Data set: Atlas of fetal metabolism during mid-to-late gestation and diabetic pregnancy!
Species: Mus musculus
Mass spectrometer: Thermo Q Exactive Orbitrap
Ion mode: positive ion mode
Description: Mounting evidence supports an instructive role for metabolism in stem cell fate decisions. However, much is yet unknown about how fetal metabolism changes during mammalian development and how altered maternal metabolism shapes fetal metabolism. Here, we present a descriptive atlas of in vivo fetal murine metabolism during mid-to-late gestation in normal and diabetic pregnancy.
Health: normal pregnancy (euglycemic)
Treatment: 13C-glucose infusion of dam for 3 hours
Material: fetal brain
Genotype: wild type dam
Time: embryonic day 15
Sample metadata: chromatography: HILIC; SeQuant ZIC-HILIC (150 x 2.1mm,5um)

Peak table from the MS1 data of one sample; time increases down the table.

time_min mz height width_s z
1.81 302.2448 2.1e5 42 -
1.81 272.2579 2.0e5 21 -
1.81 257.2221 2.0e5 12 -
1.81 370.2946 1.9e5 12 -
1.81 476.3058 1.9e5 12 -
1.81 240.1590 1.9e5 18 -
1.81 179.1428 1.1e5 18 -
1.86 468.3077 2.2e5 18 -
1.86 228.1592 2.0e5 21 -
1.86 155.1063 1.8e5 24 -
1.86 520.3377 1.8e5 21 -
1.91 158.1173 2.2e5 15 -
1.91 244.2269 2.1e5 15 -
1.91 226.1434 1.6e5 18 -
1.96 186.1122 2.1e5 9 -
1.96 230.1395 1.4e5 192 -
1.96 217.1590 1.0e5 12 -
2.01 192.1380 2.2e5 15 -
2.01 185.1282 2.1e5 12 -
2.01 192.1447 1.9e5 18 -
2.01 216.1592 1.9e5 25 -
2.01 192.1977 1.7e5 22 -
2.01 280.3105 1.7e5 19 -
2.01 121.1012 1.4e5 15 -
2.01 175.0897 1.1e5 325 -
2.01 228.1227 7.8e4 15 -
2.06 137.0807 1.7e5 31 -
2.06 125.0709 9.5e4 31 -
2.06 83.0851 8.8e4 12 -
2.06 208.1905 6.8e4 139 -
2.06 134.1174 6.3e4 22 -
2.11 114.0915 1.9e5 70 -
2.11 172.1159 1.9e5 100 -
2.11 383.3260 1.3e5 53 -
2.11 217.1543 1.2e5 28 -
2.11 223.1536 5.7e4 22 -
2.11 432.2369 4.1e4 165 -
2.16 197.0933 1.4e5 28 -
2.16 381.2968 9.8e4 41 -
2.16 162.1123 8.2e4 32 -
2.16 144.1017 6.9e4 31 -
2.16 138.0912 4.9e4 19 -
2.16 222.0791 4.8e4 41 -
2.16 209.1381 4.2e4 13 -
2.16 258.1696 4.1e4 47 -
2.21 462.2969 1.7e5 16 1
2.21 151.0964 1.1e5 28 -
2.21 251.1023 9.4e4 44 -
2.21 130.0862 9.1e4 44 -
2.21 168.1227 8.4e4 28 -
2.21 304.2111 7.3e4 60 -
2.21 226.0835 4.9e4 22 -
2.21 657.4012 4.3e4 22 -
2.21 203.1274 4.0e4 41 -
2.27 192.0914 2.1e5 10 -
2.27 156.1018 1.2e5 41 -
2.27 100.0760 8.1e4 22 -
2.27 187.1262 7.2e4 308 -
2.27 134.0810 5.4e4 19 -
2.27 533.3574 5.1e4 22 -
2.27 702.5048 4.2e4 22 -
2.27 157.0857 3.4e4 63 -
2.32 208.1541 1.9e5 38 -
2.32 136.0615 1.1e5 41 -
2.32 784.3852 9.7e4 19 -
2.32 579.3676 8.7e4 25 1
2.32 509.1837 8.2e4 38 -
2.32 359.3147 5.4e4 44 -
2.32 194.0754 4.8e4 41 -
2.37 166.1436 8.8e4 116 -
2.37 282.2065 3.3e4 28 -
2.37 224.1853 2.7e4 95 -
2.42 132.1018 1.0e5 35 -
2.42 86.0605 9.2e4 53 -
2.42 216.1229 2.9e4 54 -
2.48 150.0581 8.2e4 41 -
2.48 353.2657 2.2e4 47 -
2.53 404.3263 1.3e5 19 -
2.53 102.0553 6.7e4 32 -
2.53 609.3438 6.7e4 19 -
2.53 283.2287 5.8e4 16 -
2.53 190.0496 5.4e4 47 -
2.53 155.0813 4.5e4 47 -
2.53 123.0589 4.2e4 25 -
2.53 123.0698 3.9e4 32 -
2.53 304.2993 3.9e4 41 -
2.53 127.0502 3.7e4 35 -
2.53 143.0814 3.5e4 76 -
2.53 243.0972 3.5e4 28 -
2.53 247.1728 3.2e4 35 -
2.58 160.0966 1.1e5 69 -
2.58 212.0612 8.4e4 38 -
2.58 161.0919 5.6e4 35 -
2.58 124.0524 4.6e4 19 -
2.58 170.0922 4.5e4 35 -
2.58 146.0721 3.9e4 53 -
2.58 384.3296 3.1e4 44 -
2.58 246.1332 2.9e4 130 -
2.58 172.1694 2.9e4 50 -
2.58 136.0391 2.5e4 13 -
